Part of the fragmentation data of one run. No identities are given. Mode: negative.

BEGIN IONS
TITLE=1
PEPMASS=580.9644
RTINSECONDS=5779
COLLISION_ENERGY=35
281.0973 464
318.8074 155
330.9406 102
353.0714 128
381.3209 313
397.1767 96
461.4958 86
483.3875 186
501.6937 89
506.5185 75
512.8021 103
516.5582 78
518.7381 476
519.5543 180
521.4427 376
522.3734 121
523.4269 128
533.5698 108
534.8793 88
535.7521 243
536.7516 609
537.5660 365
544.3008 141
545.5214 86
550.4511 194
561.0201 110
562.5215 626
563.5589 999
END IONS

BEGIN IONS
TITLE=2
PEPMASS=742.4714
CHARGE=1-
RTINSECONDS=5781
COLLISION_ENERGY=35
253.1865 25
277.3119 128
412.3020 293
413.3134 10
483.2921 10
505.3333 999
506.3804 365
603.6308 12
640.0405 15
670.5905 23
695.5964 13
697.4947 25
723.6855 42
724.6014 68
733.1928 13
END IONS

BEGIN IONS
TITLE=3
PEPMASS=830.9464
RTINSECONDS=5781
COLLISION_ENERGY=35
245.1514 165
281.0837 288
331.0804 99
331.9470 119
381.1317 141
480.0847 115
497.4588 186
531.1514 142
553.3925 391
574.1775 115
577.2252 617
583.0172 141
612.1896 120
624.5760 131
630.7928 262
751.9294 104
760.9147 150
770.7119 171
778.3869 104
782.7779 271
784.5405 999
785.5013 213
794.6816 240
810.9206 141
812.8553 933
813.6708 120
814.7481 214
815.6533 172
END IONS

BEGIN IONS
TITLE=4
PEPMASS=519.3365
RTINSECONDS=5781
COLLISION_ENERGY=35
263.0177 19
265.0688 177
266.1010 30
336.1280 11
394.0038 11
399.2982 10
428.8613 12
431.2220 18
457.4004 13
461.3415 14
463.3321 34
465.3503 24
473.0085 26
475.3415 408
476.3137 141
477.4928 33
485.3585 22
487.1831 10
491.2360 28
499.2472 18
501.3503 999
502.4266 358
503.3089 371
504.4612 200
514.3629 11
END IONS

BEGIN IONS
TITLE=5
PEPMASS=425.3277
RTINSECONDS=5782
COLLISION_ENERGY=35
283.3259 10
309.2123 12
311.1818 21
337.4078 21
363.4503 428
364.7150 18
367.2833 33
370.4291 13
379.3962 218
380.4415 13
381.4283 209
405.0355 52
406.1615 17
407.3712 999
END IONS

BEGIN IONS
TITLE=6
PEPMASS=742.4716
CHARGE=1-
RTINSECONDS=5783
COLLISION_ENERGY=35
253.0686 36
277.2668 90
278.2315 46
279.1861 17
350.8080 10
410.3778 10
412.2950 357
413.3285 52
443.0579 14
483.2519 14
488.2891 15
505.2987 999
506.3097 355
696.4683 25
697.7287 32
724.4877 82
END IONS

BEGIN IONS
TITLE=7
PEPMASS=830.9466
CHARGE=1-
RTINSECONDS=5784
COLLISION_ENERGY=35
281.0418 269
319.1734 374
331.1286 395
381.2850 403
413.3786 261
417.4740 476
475.7769 288
553.5899 499
561.5985 415
567.3089 411
569.0284 278
577.5734 629
595.2923 322
631.1581 280
654.3766 246
676.6644 250
680.4105 275
718.7452 222
767.9617 344
770.2336 805
776.3709 563
777.1063 337
784.5705 616
787.6221 999
811.2376 581
812.2409 624
813.6344 272
815.5558 420
END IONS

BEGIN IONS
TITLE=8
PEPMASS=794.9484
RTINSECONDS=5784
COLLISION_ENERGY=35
479.5187 17
524.5183 10
538.1598 17
630.3653 12
633.5707 12
679.9476 17
690.7500 16
704.7037 18
710.3419 19
727.1681 18
730.9284 999
734.8129 22
747.7141 25
748.5055 237
751.3852 25
752.2126 20
755.3587 13
775.1213 36
776.3029 37
777.1850 21
END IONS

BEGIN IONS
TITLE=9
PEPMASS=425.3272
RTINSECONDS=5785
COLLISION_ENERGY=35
255.3011 20
325.2534 13
337.3588 33
341.0721 19
349.2374 12
356.9382 20
363.4258 477
365.4494 28
367.1525 27
379.4164 147
380.1570 16
381.3249 174
382.4311 13
383.2719 18
389.4548 186
395.2847 13
397.2393 18
405.1532 45
407.3230 999
408.4077 16
END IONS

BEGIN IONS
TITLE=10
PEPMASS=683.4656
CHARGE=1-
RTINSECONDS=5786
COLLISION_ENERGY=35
253.1995 123
277.2920 999
283.2532 31
361.9845 59
387.0118 31
412.6759 45
421.2825 41
423.3882 395
428.2756 31
433.1327 73
453.9517 41
455.5367 62
473.2798 34
519.5358 38
541.6435 49
543.5463 46
549.4380 42
590.5562 38
603.1479 43
607.5757 33
619.6433 31
625.5109 56
637.4296 163
639.3339 43
647.3802 65
664.7874 103
665.5242 352
668.2094 51
END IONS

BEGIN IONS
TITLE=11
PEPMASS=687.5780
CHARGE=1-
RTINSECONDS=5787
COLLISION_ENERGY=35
255.2546 10
486.9782 11
524.9566 25
600.4972 28
604.2798 10
604.8973 10
624.1591 10
628.6334 23
630.1833 40
634.7028 17
642.6108 999
643.2827 54
644.6103 28
653.6610 13
655.2510 20
668.1891 34
669.7864 62
670.5570 47
671.7307 47
END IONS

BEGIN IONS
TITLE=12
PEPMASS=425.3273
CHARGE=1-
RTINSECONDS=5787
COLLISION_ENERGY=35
293.0093 13
297.0309 15
335.6796 10
337.3934 46
339.3671 38
345.4127 12
351.3860 20
357.0854 34
365.2126 20
367.3888 16
380.7351 48
383.2879 16
388.7867 34
389.4200 206
405.0556 40
407.3970 999
END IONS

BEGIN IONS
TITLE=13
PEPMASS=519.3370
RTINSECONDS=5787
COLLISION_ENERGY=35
263.1778 15
265.1205 163
266.1694 31
321.2988 12
435.0535 16
457.3129 13
461.2881 18
463.3000 28
465.3805 26
475.3506 398
476.3356 68
491.0711 23
499.1605 11
501.3990 999
502.3638 381
503.3776 384
504.3672 181
END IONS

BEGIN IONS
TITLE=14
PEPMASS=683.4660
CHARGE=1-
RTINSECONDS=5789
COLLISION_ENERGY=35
255.2823 362
269.1788 33
277.3122 999
279.3059 349
359.2357 41
372.7113 50
423.3908 160
429.2327 29
466.2913 29
479.4802 49
496.7902 43
511.5222 105
525.3856 46
555.5582 63
579.2479 33
581.3825 41
609.3640 46
623.5130 91
637.4523 40
639.4317 66
642.5721 40
643.3038 45
645.2839 70
647.5426 38
663.0367 48
664.7450 122
665.4575 243
667.5815 33
END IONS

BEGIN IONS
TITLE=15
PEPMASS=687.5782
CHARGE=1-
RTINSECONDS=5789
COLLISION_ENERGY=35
487.7435 12
504.2422 18
523.2552 18
604.5178 12
606.7661 18
609.3887 17
619.9855 33
625.4566 17
628.3583 13
641.1086 16
642.0660 61
642.7089 999
643.6602 20
644.5831 22
645.3522 11
652.0496 23
658.5346 13
661.2944 19
668.2664 52
670.1767 124
670.9299 20
672.7798 17
END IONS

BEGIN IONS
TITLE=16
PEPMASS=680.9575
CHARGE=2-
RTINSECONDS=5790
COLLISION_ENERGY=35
331.1385 365
368.9717 166
381.0013 381
421.5372 161
430.0789 183
481.2467 228
564.5252 251
589.8908 283
591.9767 303
600.2189 181
602.4699 173
606.7610 256
608.4324 306
617.2405 297
620.9198 512
621.5538 228
634.2701 429
635.0341 168
636.3163 319
637.1133 261
638.6474 328
645.3983 211
646.8013 889
649.3704 389
661.0178 796
662.3509 996
662.9949 999
663.6371 297
END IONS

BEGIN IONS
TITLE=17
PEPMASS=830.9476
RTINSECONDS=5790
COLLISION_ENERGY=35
277.3234 511
330.9395 798
391.3222 220
413.2632 342
479.6877 357
480.9725 229
542.4917 262
553.5825 476
577.4991 999
595.4728 445
672.7165 307
680.9818 527
726.7552 294
744.6450 228
747.2579 252
766.3844 453
767.1837 212
768.3301 368
770.5055 577
773.7982 320
776.8048 379
792.6786 237
795.6606 324
798.8192 228
812.8917 644
813.6973 526
815.6772 491
822.4796 266
END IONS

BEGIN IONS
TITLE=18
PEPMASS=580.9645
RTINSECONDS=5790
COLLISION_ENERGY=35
166.9729 50
225.2768 55
281.1536 187
331.1185 140
339.3420 95
343.8900 65
381.1787 149
393.2650 53
409.2853 138
465.5163 49
467.5640 121
472.7559 53
492.5521 69
493.5217 90
517.7798 51
518.7143 130
519.5702 95
521.4529 215
522.8215 109
535.7474 256
536.5428 371
537.4218 358
541.9987 62
544.6543 72
545.5486 67
550.2229 68
562.4256 540
563.4943 999
END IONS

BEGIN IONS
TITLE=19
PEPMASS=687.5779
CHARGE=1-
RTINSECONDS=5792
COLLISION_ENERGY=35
255.3227 27
267.1399 13
479.3630 19
515.1940 16
543.1817 18
563.2644 11
587.4935 18
626.0157 14
641.5862 999
643.6531 18
655.6161 10
659.6606 22
669.3730 47
670.6873 18
671.6176 26
END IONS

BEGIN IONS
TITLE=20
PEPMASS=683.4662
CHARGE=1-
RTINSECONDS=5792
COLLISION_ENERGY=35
253.1936 96
255.3013 424
277.3481 999
279.2782 273
367.1588 43
389.3194 32
409.3446 35
421.3003 84
423.2313 148
520.8792 45
527.6818 46
535.0153 49
538.9444 29
565.7327 62
599.7214 40
611.5629 46
616.9950 69
622.8576 30
632.9819 32
636.8264 53
646.9995 87
647.6522 47
651.2846 29
653.1402 46
664.7579 72
665.4653 218
666.2668 64
667.7941 41
END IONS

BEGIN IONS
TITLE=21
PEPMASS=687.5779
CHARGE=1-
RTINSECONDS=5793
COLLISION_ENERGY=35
274.3029 22
293.1962 13
313.6684 17
344.3677 26
370.1898 16
417.0799 33
464.9554 15
465.5645 17
467.3369 15
478.6597 24
558.6537 16
562.2812 14
565.1787 27
568.2570 21
581.1945 25
605.2318 26
627.5319 14
628.2725 15
641.8347 75
642.6009 999
644.5938 24
649.2540 16
652.3603 24
658.1016 33
670.2177 46
671.1592 17
672.1418 41
673.4239 39
END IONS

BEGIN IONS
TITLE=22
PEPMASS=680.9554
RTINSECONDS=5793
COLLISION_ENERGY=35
219.0734 200
239.1866 241
279.3204 228
280.7094 461
318.8490 200
331.2101 338
430.9925 395
447.0323 294
465.6639 280
481.0306 412
508.6716 298
509.4973 286
531.1539 413
574.4343 315
601.0480 447
604.6463 202
605.7300 198
611.9601 693
617.4202 309
619.6375 203
621.1645 339
622.0961 318
629.5556 312
635.2009 456
637.3365 419
660.9600 589
662.4001 980
663.2280 999
END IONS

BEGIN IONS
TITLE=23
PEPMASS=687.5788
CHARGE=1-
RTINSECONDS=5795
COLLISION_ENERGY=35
339.3864 18
383.3783 29
539.1207 10
551.6413 14
557.5778 23
567.3170 16
591.1801 22
598.2740 11
606.8828 11
619.5458 32
623.1467 36
627.2690 18
631.5897 20
633.5574 19
641.7121 999
643.9182 26
646.6470 11
651.5916 27
653.2711 23
667.3450 22
669.3580 115
670.5507 32
671.5463 59
673.6671 12
END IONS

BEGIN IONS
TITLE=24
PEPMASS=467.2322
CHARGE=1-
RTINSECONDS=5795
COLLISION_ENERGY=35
405.4159 51
407.4474 21
421.2843 32
423.3692 38
431.5222 19
449.3114 999
450.2711 229
451.3017 33
END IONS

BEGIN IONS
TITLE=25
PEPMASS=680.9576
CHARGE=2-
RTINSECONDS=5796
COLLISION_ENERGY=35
219.0566 166
268.9902 249
279.3537 200
280.8638 172
331.0259 208
387.4949 154
393.4677 152
454.6053 284
464.6045 172
481.1663 284
493.3918 247
526.3002 141
550.7642 224
552.5436 200
564.6243 156
574.6319 250
594.8947 200
622.7802 522
623.8690 457
634.1302 249
636.2582 189
637.4177 162
644.4180 263
645.2111 407
648.2303 179
661.1645 309
662.4024 999
663.5312 927
END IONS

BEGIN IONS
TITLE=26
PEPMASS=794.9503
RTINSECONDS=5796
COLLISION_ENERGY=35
450.3788 15
452.4557 17
518.3092 19
525.1755 12
537.2130 17
538.3473 27
564.0728 13
730.8912 999
733.3630 19
748.5283 255
750.6625 39
774.7697 11
776.5399 43
END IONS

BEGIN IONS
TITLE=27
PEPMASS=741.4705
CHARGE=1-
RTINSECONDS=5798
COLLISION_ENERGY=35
277.2353 104
410.2952 11
413.2021 19
505.2755 999
697.2016 24
722.5930 24
END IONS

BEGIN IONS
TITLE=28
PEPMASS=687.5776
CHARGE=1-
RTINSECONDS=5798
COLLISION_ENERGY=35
296.1779 12
313.2153 10
367.2867 11
417.3651 12
434.0284 10
463.2495 14
468.3703 19
515.9556 12
597.7946 16
627.5800 21
641.5922 999
651.5689 21
668.9943 15
669.6219 115
670.7017 25
671.5911 12
END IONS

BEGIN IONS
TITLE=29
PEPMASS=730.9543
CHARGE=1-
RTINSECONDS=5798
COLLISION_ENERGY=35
268.9887 253
281.1157 999
320.9786 225
326.3520 175
331.2348 224
369.0753 193
419.1491 165
431.2416 265
458.3674 199
469.2918 337
479.5823 171
481.0491 418
571.7318 211
575.2072 176
581.0523 300
584.4266 189
598.9244 407
615.4606 190
670.5987 378
672.0956 569
679.0741 410
684.0095 428
686.7177 441
687.5978 669
711.0092 350
712.5294 675
713.2361 297
714.4825 417
END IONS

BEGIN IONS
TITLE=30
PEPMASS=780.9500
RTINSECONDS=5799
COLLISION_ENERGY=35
219.0679 33
224.9819 31
241.1648 38
268.8857 45
280.9108 80
331.2499 113
367.2082 30
381.0730 71
423.3408 69
434.9582 24
526.4274 28
560.9540 24
615.6808 80
622.6950 52
641.1880 27
655.2207 64
667.5692 41
696.5894 43
720.7662 38
721.9578 24
741.8373 37
744.8000 47
752.7160 46
754.2551 26
762.5090 999
763.3727 89
765.7813 36
772.0031 42
END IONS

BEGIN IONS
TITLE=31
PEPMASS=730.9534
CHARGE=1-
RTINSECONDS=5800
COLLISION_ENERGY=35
219.1536 191
268.8945 191
279.2932 390
281.0253 737
310.2335 158
331.0353 862
369.1598 219
380.9890 999
384.3857 185
429.1382 220
431.2575 297
475.4919 388
478.0700 154
481.0906 253
489.5185 157
531.2188 460
549.4539 443
581.0500 645
610.8731 209
643.7488 452
647.1494 142
671.9286 478
684.3001 658
685.2502 168
712.5605 959
713.6870 526
715.3502 308
726.6808 181
END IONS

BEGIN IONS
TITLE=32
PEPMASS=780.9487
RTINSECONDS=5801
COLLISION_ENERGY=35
238.8774 67
280.9400 56
331.1440 59
381.2368 97
428.9323 56
430.9264 63
432.2216 31
573.1207 49
581.1211 74
591.8233 41
608.3053 59
618.4086 36
622.6895 120
632.1049 32
695.6906 61
718.8057 120
720.1918 66
721.4282 125
734.7787 74
735.6917 50
736.6527 36
738.7252 41
742.6067 37
744.1412 40
745.1653 48
761.1301 72
762.6228 999
763.7230 128
END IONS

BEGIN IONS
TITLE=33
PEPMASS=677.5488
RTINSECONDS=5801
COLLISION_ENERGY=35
255.1943 59
367.1443 90
441.3378 47
473.4016 50
517.5831 66
561.2846 113
572.1483 171
592.8949 234
597.8268 72
598.8894 93
606.2109 47
608.7258 110
615.3348 271
616.0136 411
617.5142 106
619.3850 87
623.6614 80
631.0506 80
631.7780 171
632.9913 160
633.7009 392
637.9677 88
641.1187 258
641.8297 58
657.2309 59
658.4787 111
659.5467 999
660.5182 51
END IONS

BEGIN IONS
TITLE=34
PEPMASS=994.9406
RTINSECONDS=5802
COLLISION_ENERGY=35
497.5134 30
531.1589 21
616.4397 85
623.6743 18
654.5125 51
664.3810 14
733.4752 52
736.5114 46
742.2556 36
893.6582 23
903.7225 41
923.2087 61
929.0574 46
930.8405 999
934.7723 13
948.6240 27
950.5653 120
959.1477 31
974.8713 131
977.0763 83
984.5586 26
END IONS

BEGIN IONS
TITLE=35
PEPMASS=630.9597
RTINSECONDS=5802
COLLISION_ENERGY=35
219.0093 118
269.3080 136
272.8493 204
280.9723 351
325.8950 115
331.1236 531
332.2584 128
381.1143 293
407.3630 156
412.4990 197
461.4221 107
505.5604 173
510.6115 112
518.3920 134
527.0035 139
531.3970 110
547.2399 116
562.4422 338
571.4538 332
573.7988 193
584.3196 294
585.6766 129
586.5086 130
587.6528 582
610.8613 282
612.5117 890
613.3255 999
620.5424 215
END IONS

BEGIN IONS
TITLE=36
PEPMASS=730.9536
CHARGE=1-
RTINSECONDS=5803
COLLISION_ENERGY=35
269.2946 261
281.0480 195
331.1177 310
381.0598 270
414.3132 122
430.9808 407
467.6987 179
468.9173 151
476.3918 97
531.1813 205
548.8994 117
556.4907 165
581.1324 211
583.7604 105
608.7352 99
619.4792 134
623.2082 105
625.4493 205
630.9846 255
645.2393 102
671.5513 205
686.5247 162
687.8987 261
689.1726 290
712.3944 494
713.5345 999
714.9820 278
715.7425 213
END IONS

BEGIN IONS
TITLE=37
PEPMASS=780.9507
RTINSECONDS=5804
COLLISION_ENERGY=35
281.2196 58
330.9780 60
370.3198 28
380.9008 80
431.0002 41
465.2896 53
468.7193 61
489.5748 26
495.2244 27
539.1472 33
543.0862 51
554.4595 73
581.1395 53
666.4882 30
676.2627 94
690.8252 54
694.1595 57
710.5129 80
712.6781 28
721.4161 38
734.9593 56
736.4591 237
741.0818 32
753.5490 82
761.0577 29
762.5229 999
765.1692 31
774.2322 52
END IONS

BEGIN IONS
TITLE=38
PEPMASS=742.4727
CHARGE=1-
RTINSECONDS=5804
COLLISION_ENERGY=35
253.2093 18
277.3441 142
279.2994 17
376.4578 14
412.3159 330
413.2491 23
414.4532 28
472.3247 12
483.5540 11
484.4352 10
487.2063 33
493.0917 10
505.3339 999
506.3816 509
680.5096 11
682.5546 18
696.2380 12
697.5060 39
698.7330 18
723.3120 18
724.4495 35
732.2050 18
END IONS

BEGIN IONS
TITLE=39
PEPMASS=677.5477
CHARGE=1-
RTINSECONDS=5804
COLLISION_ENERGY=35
445.1481 98
473.5309 75
505.9906 171
519.5694 73
525.5334 88
561.6706 138
565.6841 88
589.5856 152
595.8735 75
602.8343 130
603.4386 155
606.9265 147
612.8503 358
613.8503 265
615.6928 527
617.4716 138
618.9465 109
631.1784 342
631.7803 222
633.3668 522
639.3849 106
640.5341 106
641.4747 280
643.5447 327
656.6812 161
659.1652 765
659.7767 999
660.5450 366
END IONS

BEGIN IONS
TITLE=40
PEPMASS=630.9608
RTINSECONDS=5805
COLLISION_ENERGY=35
219.1758 195
267.2203 144
281.0635 566
328.9792 123
331.0800 329
340.9073 261
368.9714 123
371.2430 199
403.3372 172
431.1064 219
434.5316 158
460.1132 128
489.4168 200
522.1072 144
561.8846 164
563.6229 159
569.6766 155
570.8079 398
571.7886 214
573.6838 127
584.1395 999
587.4832 539
588.6071 148
590.7457 159
603.5170 208
611.3370 185
612.4088 519
613.4412 549
END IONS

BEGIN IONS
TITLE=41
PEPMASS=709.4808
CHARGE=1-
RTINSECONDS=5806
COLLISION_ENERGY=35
279.2590 999
280.3318 273
281.2968 31
429.4542 15
447.2437 129
448.3406 34
453.1556 13
457.3314 13
482.4247 17
535.5866 13
621.6172 11
649.7979 14
665.5865 18
676.6879 13
691.1547 62
691.9316 19
END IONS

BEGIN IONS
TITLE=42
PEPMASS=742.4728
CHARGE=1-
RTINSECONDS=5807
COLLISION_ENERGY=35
253.2047 14
277.3465 82
342.8134 16
412.2320 369
413.3372 17
505.2867 999
506.3062 359
506.9201 11
652.1945 12
680.9022 10
683.4905 11
695.9822 23
698.6166 32
700.7162 14
707.6667 13
724.4962 106
END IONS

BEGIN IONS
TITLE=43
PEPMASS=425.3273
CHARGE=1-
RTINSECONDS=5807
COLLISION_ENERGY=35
319.2555 10
337.3347 15
339.3927 17
345.3956 27
351.3638 19
353.2844 12
363.4027 474
364.6892 12
367.3849 37
379.3569 216
380.8263 27
389.3708 274
395.7098 16
397.2269 10
405.0562 23
407.3139 999
408.2616 19
END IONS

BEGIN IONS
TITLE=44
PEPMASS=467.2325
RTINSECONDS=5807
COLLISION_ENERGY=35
407.1378 15
409.3244 14
421.4320 18
423.2555 56
449.3029 999
450.2843 218
451.1799 41
END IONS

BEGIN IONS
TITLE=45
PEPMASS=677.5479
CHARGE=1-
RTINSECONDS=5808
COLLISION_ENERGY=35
441.0416 67
443.9636 54
447.0365 31
477.5444 44
527.7210 41
537.5648 31
559.6927 31
577.4694 47
587.6488 58
591.4968 65
592.8259 55
595.2264 64
596.8246 37
603.5239 72
613.0522 107
615.7041 416
617.5244 109
619.5574 156
621.6005 43
631.4852 302
632.8564 70
633.4970 287
641.6320 119
643.4797 29
648.0988 36
657.0751 30
659.5543 999
660.6494 46
END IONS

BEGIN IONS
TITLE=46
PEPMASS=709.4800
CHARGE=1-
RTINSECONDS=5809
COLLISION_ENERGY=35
279.2131 999
280.2085 311
281.2415 32
429.3262 16
445.3230 11
447.2578 134
448.3131 30
591.4271 14
607.8333 11
665.7175 19
666.6578 21
673.5105 12
676.2521 12
689.7847 20
691.4583 82
692.4528 68
END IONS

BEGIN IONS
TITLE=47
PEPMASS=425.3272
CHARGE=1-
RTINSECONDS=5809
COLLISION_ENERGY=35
334.9175 22
339.3614 19
345.2500 16
363.4093 539
365.3182 30
367.1642 46
375.2034 16
380.4350 16
381.3112 132
389.4359 186
395.0146 13
405.1297 39
407.3316 999
END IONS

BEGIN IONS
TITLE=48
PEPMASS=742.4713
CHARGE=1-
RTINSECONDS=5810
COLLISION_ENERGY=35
253.2036 22
277.3116 96
278.2682 39
279.2441 13
293.2648 14
355.2702 11
412.3149 399
413.3662 14
481.2667 16
487.2536 45
505.2363 999
506.2636 561
597.2640 16
611.6467 23
655.1816 10
667.9498 19
682.3322 11
697.5641 37
698.5421 15
705.6425 11
723.6620 32
724.6705 38
END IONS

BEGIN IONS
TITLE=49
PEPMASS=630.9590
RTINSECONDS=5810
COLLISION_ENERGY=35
215.1084 125
281.0698 505
327.1994 121
350.2109 162
359.0220 144
368.8139 204
381.0647 423
431.1018 539
435.2847 229
457.0531 125
467.0276 343
481.1992 187
527.3052 247
531.1137 153
563.0648 157
565.4015 211
568.4208 157
570.5386 189
571.5565 234
573.5395 215
584.0895 310
585.2001 447
587.5574 463
597.6526 135
603.1266 369
611.1668 129
612.7168 999
613.5102 253
END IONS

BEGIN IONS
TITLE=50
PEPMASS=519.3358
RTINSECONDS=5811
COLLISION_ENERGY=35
222.7442 14
265.1275 156
266.2856 46
315.2637 21
415.2525 16
457.3242 28
459.5020 39
461.0640 24
463.3927 24
465.3674 18
475.3295 341
476.3989 113
478.7454 12
501.3679 999
502.4290 401
503.4186 408
504.3417 187
513.3687 20
517.5362 10
END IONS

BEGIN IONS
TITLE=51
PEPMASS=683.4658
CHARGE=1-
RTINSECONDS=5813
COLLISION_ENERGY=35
231.1674 45
255.2752 315
277.3358 999
279.3147 118
317.2831 43
321.2135 30
421.1370 55
423.3196 167
447.5089 53
461.4115 28
493.3126 50
511.2753 29
534.9284 30
575.3089 32
588.7606 52
593.7155 59
605.4719 34
615.4017 36
623.1277 55
637.2377 58
638.7746 62
639.5108 78
647.1450 66
654.9664 32
663.1364 58
664.6243 81
665.5150 175
667.4702 40
END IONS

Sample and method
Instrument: LTQ-FT (Thermo Fisher Scientific)
This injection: blank injection
Title: LC-MS analysis of parsley
